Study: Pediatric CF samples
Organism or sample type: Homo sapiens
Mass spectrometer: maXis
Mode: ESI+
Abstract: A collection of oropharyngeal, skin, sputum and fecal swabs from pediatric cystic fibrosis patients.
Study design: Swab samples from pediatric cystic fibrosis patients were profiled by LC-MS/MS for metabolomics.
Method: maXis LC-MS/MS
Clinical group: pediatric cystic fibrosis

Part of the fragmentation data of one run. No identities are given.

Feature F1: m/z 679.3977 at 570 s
- ++++ (>60%): 365.135
- +++ (25-60%): 337.106
- ++ (5-25%): 679.398 677.385 676.457 662.614 366.140 338.109 311.294 278.249
- + (<5%): 399.230 339.323 321.061 227.131

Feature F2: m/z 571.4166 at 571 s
- ++++ (>60%): 571.416
- ++ (5-25%): 569.441 569.392 447.264 395.365 378.376 309.246 227.203 207.103 173.132 153.050 151.013 139.115 120.087

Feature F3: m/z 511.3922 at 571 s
- ++++ (>60%): 511.396
- ++ (5-25%): 509.387 469.219 463.394 412.252 381.288 357.276 355.367 355.285 297.219 293.222 255.081 156.131 139.093

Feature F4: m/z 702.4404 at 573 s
- ++++ (>60%): 313.019 295.007
- +++ (25-60%): 369.080
- ++ (5-25%): 425.143 370.079 331.020 323.073 315.026 296.012 276.993 267.012 249.001 223.026 221.003

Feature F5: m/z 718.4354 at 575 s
- ++++ (>60%): 423.199 367.137 337.100
- +++ (25-60%): 531.370 497.273 395.200 395.136 339.065 323.154 311.007 264.996 249.150 239.088 239.021

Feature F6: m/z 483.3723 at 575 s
- ++++ (>60%): 483.375
- ++ (5-25%): 481.385 481.347 480.337 319.191 102.067
- + (<5%): 382.239 381.275 365.205 282.213 137.094 93.069

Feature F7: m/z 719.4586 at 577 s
- ++++ (>60%): 719.465 667.326 333.037
- +++ (25-60%): 717.513 717.462 525.270 423.202 389.086 337.101 311.079 311.001 283.263 261.108 99.007

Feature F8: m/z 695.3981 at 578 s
- ++++ (>60%): 695.399
- ++ (5-25%): 693.526 693.458 693.394 639.337 593.323 521.269 399.241 345.142 311.298 303.025 296.287 284.006 202.897

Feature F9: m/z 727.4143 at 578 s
- ++++ (>60%): 727.411
- +++ (25-60%): 724.394
- ++ (5-25%): 725.573 725.518 725.414 723.382 671.345 541.226 365.133 333.035 323.077 249.002 223.023 157.123

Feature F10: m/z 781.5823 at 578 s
- ++++ (>60%): 233.173 175.133
- +++ (25-60%): 781.587 779.455 505.336 337.102 291.214 117.093 108.086 99.079
- ++ (5-25%): 779.578 778.533 563.400 407.291

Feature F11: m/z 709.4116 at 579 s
- ++++ (>60%): 709.411
- +++ (25-60%): 707.397
- ++ (5-25%): 653.352 365.136
- + (<5%): 706.495 654.356 652.345 651.331 580.285 579.280 577.258 366.136 298.026 297.021

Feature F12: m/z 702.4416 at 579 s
- ++++ (>60%): 315.031 297.023 295.008
- +++ (25-60%): 313.018
- ++ (5-25%): 425.136 371.097 369.079 314.020 298.026 296.015 267.011 249.005 225.039 223.021
